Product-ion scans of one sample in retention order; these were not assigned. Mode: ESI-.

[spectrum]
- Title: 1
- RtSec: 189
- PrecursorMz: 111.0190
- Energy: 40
No.	m/z	height
1	52.6061	148
2	82.2538	151
3	108.8050	130
4	111.0188	1000

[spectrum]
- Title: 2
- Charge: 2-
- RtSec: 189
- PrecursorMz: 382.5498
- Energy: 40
No.	m/z	height
1	57.9646	73
2	75.2522	75
3	78.1611	70
4	78.9580	874
5	80.1169	76
6	113.6910	76
7	134.0466	1000
8	158.9259	80
9	164.5722	69
10	206.0666	219
11	214.9182	154
12	303.0897	198
13	686.1519	108

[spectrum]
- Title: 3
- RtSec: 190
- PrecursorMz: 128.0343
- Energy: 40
No.	m/z	height
1	87.3686	122
2	93.0114	128
3	128.0347	1000

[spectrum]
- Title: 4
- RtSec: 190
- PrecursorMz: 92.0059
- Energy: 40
No.	m/z	height
1	67.1005	706
2	69.6885	1000
3	80.0724	708

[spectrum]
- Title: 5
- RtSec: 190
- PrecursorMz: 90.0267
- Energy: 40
No.	m/z	height
1	59.1996	120
2	59.4238	153
3	72.1429	154
4	90.0266	1000

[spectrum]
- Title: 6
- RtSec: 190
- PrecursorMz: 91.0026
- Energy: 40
No.	m/z	height
1	57.4654	1000
2	58.4067	853

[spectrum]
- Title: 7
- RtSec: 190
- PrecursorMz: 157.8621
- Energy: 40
No.	m/z	height
1	61.9875	43
2	70.9978	116
3	71.9990	11
4	86.9928	180
5	102.9877	323
6	103.9893	27
7	114.9876	180
8	115.9891	12
9	122.8930	23
10	125.8721	92
11	127.8694	39
12	130.0044	15
13	130.9509	14
14	130.9558	11
15	130.9826	1000
16	131.9839	58
17	141.8680	20
18	157.8621	123

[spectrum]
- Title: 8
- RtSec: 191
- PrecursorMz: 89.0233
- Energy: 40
No.	m/z	height
1	71.0125	22
2	87.0074	19
3	89.0233	1000

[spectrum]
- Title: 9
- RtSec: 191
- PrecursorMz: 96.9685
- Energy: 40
No.	m/z	height
1	78.9579	1000
2	79.9559	89
3	83.0623	24

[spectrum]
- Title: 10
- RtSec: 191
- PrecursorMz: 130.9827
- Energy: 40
No.	m/z	height
1	102.9874	1000
2	115.9197	747

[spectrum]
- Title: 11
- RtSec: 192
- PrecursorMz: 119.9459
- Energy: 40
No.	m/z	height
1	61.9873	1000
2	88.8152	94
3	92.9584	266

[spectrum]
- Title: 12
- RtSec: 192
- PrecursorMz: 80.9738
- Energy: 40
No.	m/z	height
1	60.1519	1000

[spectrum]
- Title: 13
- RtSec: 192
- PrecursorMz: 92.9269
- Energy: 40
No.	m/z	height
1	74.6964	111
2	80.0613	107
3	87.1200	107
4	92.9273	1000

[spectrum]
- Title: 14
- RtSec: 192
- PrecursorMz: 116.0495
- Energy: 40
No.	m/z	height
1	73.0285	76
2	79.9906	24
3	99.9247	1000
4	100.9248	122
5	116.0496	632

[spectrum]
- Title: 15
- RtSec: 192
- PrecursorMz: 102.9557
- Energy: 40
No.	m/z	height
1	64.0569	692
2	74.9920	1000

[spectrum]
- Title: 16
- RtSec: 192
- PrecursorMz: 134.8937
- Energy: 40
No.	m/z	height
1	92.0242	307
2	99.9243	37
3	134.8937	1000

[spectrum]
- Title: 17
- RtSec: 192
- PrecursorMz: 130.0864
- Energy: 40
No.	m/z	height
1	88.0385	61
2	102.9878	286
3	130.0860	1000

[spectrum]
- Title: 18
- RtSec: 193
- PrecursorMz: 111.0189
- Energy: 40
No.	m/z	height
1	73.8849	153
2	80.1310	171
3	91.3601	132
4	111.0189	1000

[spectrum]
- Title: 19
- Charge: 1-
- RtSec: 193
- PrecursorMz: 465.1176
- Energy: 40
No.	m/z	height
1	129.9539	161
2	147.9645	568
3	149.9810	82
4	185.0045	81
5	191.9868	55
6	261.0282	248
7	279.0363	283
8	303.0976	153
9	429.1356	80
10	465.1172	1000

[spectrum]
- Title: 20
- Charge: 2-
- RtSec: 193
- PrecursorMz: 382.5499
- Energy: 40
No.	m/z	height
1	63.6046	90
2	78.9580	1000
3	134.0465	975
4	158.9243	88
5	206.0676	203
6	382.5477	229

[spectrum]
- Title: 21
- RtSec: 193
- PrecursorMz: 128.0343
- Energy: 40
No.	m/z	height
1	51.1023	143
2	54.5134	109
3	57.0987	118
4	80.1411	146
5	85.1227	116
6	88.0385	141
7	121.6125	156
8	128.0343	1000

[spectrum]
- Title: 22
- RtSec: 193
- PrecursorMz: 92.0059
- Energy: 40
No.	m/z	height
1	57.2201	1000
2	71.5393	791

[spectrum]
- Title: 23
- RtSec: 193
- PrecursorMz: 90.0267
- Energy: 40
No.	m/z	height
1	56.6209	144
2	63.9257	154
3	90.0268	1000

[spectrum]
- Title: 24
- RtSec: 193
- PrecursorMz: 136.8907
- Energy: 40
No.	m/z	height
1	94.9299	67
2	99.9253	44
3	110.9250	355
4	136.8908	1000

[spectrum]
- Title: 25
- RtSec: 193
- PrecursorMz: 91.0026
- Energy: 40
No.	m/z	height
1	81.4276	1000

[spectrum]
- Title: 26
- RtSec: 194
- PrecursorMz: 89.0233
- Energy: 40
No.	m/z	height
1	71.0128	24
2	87.0077	23
3	89.0233	1000

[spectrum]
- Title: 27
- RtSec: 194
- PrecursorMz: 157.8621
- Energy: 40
No.	m/z	height
1	61.9871	27
2	70.9976	117
3	86.9928	180
4	87.9935	22
5	100.9325	25
6	102.9876	321
7	103.9884	23
8	114.9877	182
9	115.9192	34
10	115.9897	15
11	116.9264	11
12	122.8931	39
13	124.8887	17
14	125.8722	118
15	127.8686	35
16	130.9827	1000
17	131.0161	16
18	131.9842	70
19	141.8666	22
20	157.8621	148

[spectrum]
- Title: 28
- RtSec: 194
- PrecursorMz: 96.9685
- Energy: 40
No.	m/z	height
1	78.9580	1000
2	79.9559	90

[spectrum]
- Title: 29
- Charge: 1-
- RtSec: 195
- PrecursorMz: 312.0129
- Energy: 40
No.	m/z	height
1	67.9977	47
2	83.9928	78
3	95.9927	53
4	102.9872	55
5	111.9883	192
6	112.9900	40
7	125.0158	71
8	129.9987	41
9	138.9400	31
10	139.9833	369
11	140.9848	36
12	157.9935	1000
13	158.9949	133
14	159.9916	71
15	162.0554	41
16	181.0063	86
17	192.0065	46
18	198.0318	115
19	217.9857	120
20	219.9983	108
21	221.9967	38
22	230.0301	68
23	238.0123	111
24	240.0056	38
25	272.7971	27
26	284.0177	79
27	303.0790	64
28	312.0141	878

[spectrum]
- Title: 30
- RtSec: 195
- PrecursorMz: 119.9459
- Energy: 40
No.	m/z	height
1	61.9873	1000
2	74.0363	65
3	91.1935	74
4	91.7100	76
5	92.9594	104
6	98.1647	76

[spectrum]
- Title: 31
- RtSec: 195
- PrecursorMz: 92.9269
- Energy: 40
No.	m/z	height
1	54.6832	131
2	60.3565	130
3	78.1861	114
4	92.9267	1000

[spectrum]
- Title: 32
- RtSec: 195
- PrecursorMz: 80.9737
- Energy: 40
No.	m/z	height
1	67.7553	1000

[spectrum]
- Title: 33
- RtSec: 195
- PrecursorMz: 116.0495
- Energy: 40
No.	m/z	height
1	73.0284	87
2	99.9248	1000
3	100.9247	92
4	116.0495	462

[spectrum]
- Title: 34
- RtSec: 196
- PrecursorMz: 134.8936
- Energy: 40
No.	m/z	height
1	92.0241	235
2	99.9251	56
3	118.0525	10
4	133.0152	11
5	134.8937	1000

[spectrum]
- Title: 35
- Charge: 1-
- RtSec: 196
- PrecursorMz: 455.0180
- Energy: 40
No.	m/z	height
1	54.9404	16
2	72.0082	22
3	110.9265	25
4	129.9536	74
5	135.9405	25
6	147.9646	212
7	148.9655	22
8	162.0533	22
9	181.0054	35
10	185.0040	31
11	192.0048	39
12	198.0334	32
13	217.9860	238
14	218.9878	52
15	220.0039	138
16	221.0022	28
17	221.9998	22
18	238.0103	134
19	257.0415	26
20	273.9897	30
21	296.3557	17
22	303.0831	25
23	328.9927	58
24	455.0177	1000

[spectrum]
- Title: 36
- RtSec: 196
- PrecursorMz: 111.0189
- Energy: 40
No.	m/z	height
1	65.2385	172
2	74.7377	172
3	105.0359	161
4	111.0192	1000

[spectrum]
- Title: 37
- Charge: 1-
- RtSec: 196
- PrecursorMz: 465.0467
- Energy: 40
No.	m/z	height
1	62.0026	20
2	72.0077	86
3	76.0155	22
4	111.9879	53
5	125.0137	30
6	129.9974	66
7	138.9981	105
8	157.9936	51
9	166.9936	97
10	181.0054	106
11	185.0048	626
12	185.0378	15
13	186.0046	73
14	187.0063	21
15	192.0075	36
16	198.0334	128
17	200.0203	24
18	217.9866	101
19	219.9995	79
20	238.0132	53
21	257.0417	71
22	278.0158	25
23	302.1697	20
24	311.0254	64
25	465.0454	1000

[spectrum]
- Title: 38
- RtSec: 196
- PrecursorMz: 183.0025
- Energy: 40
No.	m/z	height
1	139.0126	718
2	183.0027	1000

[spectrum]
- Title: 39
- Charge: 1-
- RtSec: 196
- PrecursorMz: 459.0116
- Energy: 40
No.	m/z	height
1	50.9999	34
2	90.0477	32
3	93.0461	31
4	94.9556	36
5	129.9539	77
6	131.9516	58
7	147.9646	135
8	149.9613	80
9	185.0057	53
10	212.9701	96
11	217.9860	73
12	219.9876	126
13	221.9978	69
14	240.0099	62
15	279.0388	44
16	303.1233	99
17	459.0135	1000

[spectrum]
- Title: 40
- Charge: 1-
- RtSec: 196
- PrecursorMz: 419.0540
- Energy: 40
No.	m/z	height
1	72.0078	141
2	125.0138	75
3	137.0172	55
4	143.9718	41
5	162.0541	48
6	181.0051	208
7	198.0321	1000
8	199.0333	65
9	200.0285	78
10	214.0654	110
11	219.8424	53
12	303.0957	135
13	419.0504	350

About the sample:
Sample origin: Homo sapiens
Instrument: Thermo Q Exactive HF-X Orbitrap
Material: gastric cancer cells
Strain: SNU-668 Erastin-resistant
Method: negative ion mode
Genotype: ESRP1 knockdown (shRNA)
This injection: sample source: siESRP1_4; chromatography: Reversed phase; ACQUITY UPLC HSS T3 (100 x 2.1 mm, 1.8 µm)
Study: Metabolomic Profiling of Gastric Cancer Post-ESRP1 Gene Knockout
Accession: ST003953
